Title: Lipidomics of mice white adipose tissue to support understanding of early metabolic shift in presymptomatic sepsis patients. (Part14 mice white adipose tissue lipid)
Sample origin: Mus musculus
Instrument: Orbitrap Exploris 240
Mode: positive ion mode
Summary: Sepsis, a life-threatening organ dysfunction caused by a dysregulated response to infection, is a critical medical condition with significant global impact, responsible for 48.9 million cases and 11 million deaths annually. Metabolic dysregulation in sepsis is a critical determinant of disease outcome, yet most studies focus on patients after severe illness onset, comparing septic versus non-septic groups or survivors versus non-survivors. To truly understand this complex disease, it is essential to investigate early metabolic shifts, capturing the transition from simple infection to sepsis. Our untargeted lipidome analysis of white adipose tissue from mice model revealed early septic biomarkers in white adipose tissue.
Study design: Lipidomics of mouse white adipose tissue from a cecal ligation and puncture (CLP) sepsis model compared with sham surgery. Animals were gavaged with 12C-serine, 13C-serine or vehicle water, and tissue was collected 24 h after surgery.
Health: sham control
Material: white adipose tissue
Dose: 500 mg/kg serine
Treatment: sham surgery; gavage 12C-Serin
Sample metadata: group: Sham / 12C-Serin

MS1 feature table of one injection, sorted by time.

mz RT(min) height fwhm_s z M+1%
785.202 13.27 8.7e5 3 - -
762.624 13.27 8.3e5 3 - -
778.076 13.27 7.6e5 3 - -
843.620 13.27 7.5e5 9 - -
818.101 13.27 7.5e5 3 - -
845.121 13.27 7.4e5 6 - -
766.568 13.27 7.4e5 5 - -
799.591 13.27 7.4e5 8 - -
839.865 13.27 7.3e5 5 - -
915.678 13.27 6.6e5 7 - -
749.053 13.27 5.2e5 7 - -
806.847 13.27 5.0e5 7 - -
852.499 13.27 4.8e5 9 - -
682.487 13.27 4.3e5 9 - -
816.099 13.28 1.2e6 4 2 68
756.566 13.28 1.2e6 5 - -
807.094 13.28 1.2e6 3 - -
881.646 13.28 8.9e5 8 - -
859.757 13.28 8.3e5 7 - -
769.567 13.28 7.8e5 6 - -
785.915 13.28 7.8e5 5 - -
863.632 13.28 7.7e5 6 - -
812.471 13.28 7.5e5 6 - -
812.221 13.28 6.1e5 7 - -
850.626 13.28 6.1e5 10 - -
788.797 13.28 5.6e5 6 - -
821.354 13.28 5.5e5 8 - -
810.471 13.28 5.4e5 6 - -
699.471 13.28 4.8e5 4 - -
843.493 13.28 4.4e5 5 - -
762.784 13.29 8.2e5 5 - -
843.243 13.29 6.8e5 7 - -
780.683 13.29 6.6e5 5 - -
771.233 13.29 6.3e5 3 - -
828.858 13.29 6.2e5 5 - -
785.799 13.29 6.0e5 5 - -
837.867 13.29 5.7e5 5 - -
776.079 13.29 5.3e5 5 - -
795.962 13.29 4.7e5 5 - -
792.085 13.29 4.7e5 7 - -
723.495 13.30 1.2e6 4 - -
1100.266 13.30 1.0e6 8 - -
837.991 13.30 6.3e5 3 - -
779.457 13.30 4.9e5 7 - -
808.846 13.30 4.8e5 6 - -
764.676 13.30 4.6e5 4 - -
856.127 13.30 4.6e5 3 - -
767.788 13.30 4.6e5 4 - -
1155.106 13.30 3.3e5 7 - -
861.755 13.30 3.1e5 5 - -
782.243 13.31 7.2e5 3 - -
753.223 13.31 7.0e5 6 - -
808.475 13.31 6.8e5 5 - -
830.484 13.31 5.9e5 5 - -
839.741 13.31 5.9e5 6 - -
826.983 13.31 5.7e5 5 - -
799.667 13.31 5.5e5 5 - -
859.632 13.31 5.1e5 5 - -
867.010 13.31 5.1e5 7 - -
696.650 13.31 5.0e5 9 - -
780.908 13.31 5.0e5 4 - -
846.872 13.31 4.8e5 5 - -
781.579 13.31 4.5e5 5 - -
777.237 13.31 4.4e5 9 3 195
890.653 13.31 4.3e5 5 - -
939.099 13.31 4.1e5 6 - -
872.640 13.31 3.9e5 7 - -
796.699 13.31 3.4e5 9 - -
1009.749 13.31 3.2e5 7 - -
821.605 13.32 8.9e5 12 - -
819.604 13.32 7.4e5 5 - -
806.596 13.32 7.2e5 7 - -
892.658 13.32 6.6e5 10 - -
774.245 13.32 6.5e5 3 - -
770.902 13.32 6.5e5 3 - -
819.483 13.32 6.2e5 7 - -
803.475 13.32 6.1e5 5 - -
368.425 13.32 6.0e5 26 - -
821.477 13.32 5.6e5 3 - -
795.140 13.32 5.4e5 5 - -
793.695 13.32 5.4e5 5 - -
776.246 13.32 5.0e5 5 - -
847.122 13.32 4.9e5 3 - -
748.554 13.32 4.4e5 4 - -
1169.365 13.32 4.2e5 5 - -
832.113 13.32 4.1e5 6 - -
787.132 13.32 4.1e5 4 - -
766.120 13.32 3.9e5 5 - -
885.150 13.32 3.7e5 5 - -
805.264 13.32 3.6e5 8 - -
861.508 13.32 3.5e5 3 - -
1097.063 13.32 3.5e5 9 - -
783.689 13.32 3.4e5 6 3 114
823.358 13.32 3.4e5 5 - -
1038.769 13.32 3.3e5 7 - -
879.521 13.32 3.0e5 4 - -
892.537 13.32 3.0e5 8 - -
773.653 13.33 1.0e6 5 - -
828.610 13.33 6.1e5 4 - -
808.595 13.33 5.9e5 5 - -
795.593 13.33 5.8e5 7 - -
1183.873 13.33 5.2e5 7 - -
777.460 13.33 4.9e5 5 - -
879.648 13.33 4.9e5 7 - -
774.126 13.33 4.8e5 4 - -
783.911 13.33 4.5e5 5 - -
811.263 13.33 4.3e5 3 3 120
783.800 13.33 4.3e5 5 - -
962.317 13.33 4.3e5 6 - -
762.562 13.33 4.2e5 8 3 87
1198.634 13.33 3.7e5 9 - -
824.277 13.33 3.7e5 7 3 143
1184.127 13.33 3.2e5 6 - -
814.598 13.34 7.0e5 5 - -
796.586 13.34 6.2e5 6 - -
835.616 13.34 5.7e5 14 - -
754.557 13.34 5.2e5 7 - -
868.640 13.34 4.5e5 6 1 76
837.497 13.34 3.9e5 7 - -
973.720 13.34 3.6e5 8 - -
756.226 13.34 3.5e5 6 3 104
746.555 13.34 3.4e5 6 - -
791.920 13.34 3.3e5 5 - -
1198.386 13.34 3.3e5 6 2 109
764.455 13.34 3.2e5 6 - -
883.274 13.34 3.0e5 4 - -
787.025 13.36 6.2e5 5 - -
808.149 13.36 4.6e5 4 - -
840.617 13.36 4.4e5 4 - -
814.713 13.36 4.2e5 5 - -
762.672 13.36 4.1e5 3 - -
877.646 13.36 4.0e5 7 - -
1212.894 13.36 3.9e5 4 - -
804.596 13.36 3.6e5 9 - -
974.327 13.36 3.6e5 3 - -
1213.146 13.36 3.3e5 7 - -
850.249 13.36 3.2e5 7 - -
962.516 13.36 3.0e5 9 - -
786.913 13.36 2.9e5 5 - -
835.504 13.36 2.6e5 7 - -
814.776 13.36 2.6e5 7 - -
906.666 13.36 2.5e5 7 - -
778.911 13.37 5.1e5 8 - -
856.631 13.37 4.8e5 6 - -
985.732 13.37 4.4e5 5 - -
881.266 13.37 4.2e5 3 - -
974.125 13.37 4.1e5 4 - -
888.653 13.37 3.8e5 6 - -
791.806 13.37 3.4e5 4 - -
839.495 13.37 3.2e5 5 - -
908.669 13.37 3.1e5 5 - -
855.630 13.37 3.0e5 6 - -
1227.656 13.37 2.5e5 7 - -
793.590 13.38 8.5e5 9 1 36
775.573 13.38 5.6e5 10 - -
848.511 13.38 4.0e5 5 - -
791.587 13.38 3.3e5 8 - -
1242.417 13.38 3.3e5 3 - -
605.585 13.39 1.0e6 4 1 38
908.238 13.39 8.5e5 3 - -
909.239 13.39 8.5e5 3 1 77
788.641 13.39 7.6e5 5 1 48
626.513 13.39 5.2e5 3 - -
570.547 13.39 5.1e5 3 - -
846.626 13.39 5.0e5 9 - -
962.768 13.39 4.7e5 6 1 60
765.901 13.39 4.6e5 5 - -
852.251 13.39 4.6e5 8 - -
804.929 13.39 4.5e5 7 - -
844.703 13.39 4.1e5 5 - -
985.531 13.39 3.8e5 7 - -
794.592 13.39 3.7e5 7 - -
717.540 13.39 3.3e5 5 - -
1242.169 13.39 3.0e5 7 - -
1256.429 13.39 2.7e5 7 - -
809.566 13.39 2.6e5 4 - -
1256.181 13.39 2.6e5 5 2 120
1008.748 13.40 4.3e5 5 - -
997.341 13.40 3.9e5 5 - -
587.549 13.40 3.8e5 4 1 52
798.257 13.40 3.7e5 6 - -
1096.812 13.40 3.6e5 5 - -
782.023 13.40 2.9e5 4 - -
853.470 13.40 2.7e5 7 - -
996.941 13.40 2.6e5 5 - -
1271.188 13.40 2.6e5 5 - -
968.722 13.40 1.6e5 4 - -
603.496 13.41 8.3e5 4 1 43
598.541 13.41 6.5e5 4 1 36
610.625 13.41 4.5e5 14 - -
1020.558 13.41 4.2e5 5 - -
1008.952 13.41 3.6e5 6 - -
997.141 13.41 3.5e5 5 - -
624.640 13.41 3.5e5 5 - -
1020.358 13.41 3.4e5 5 - -
1020.759 13.41 3.4e5 6 - -
733.980 13.41 3.2e5 5 - -
619.470 13.41 3.2e5 3 - -
843.964 13.41 2.9e5 4 - -
833.615 13.41 2.7e5 8 3 84
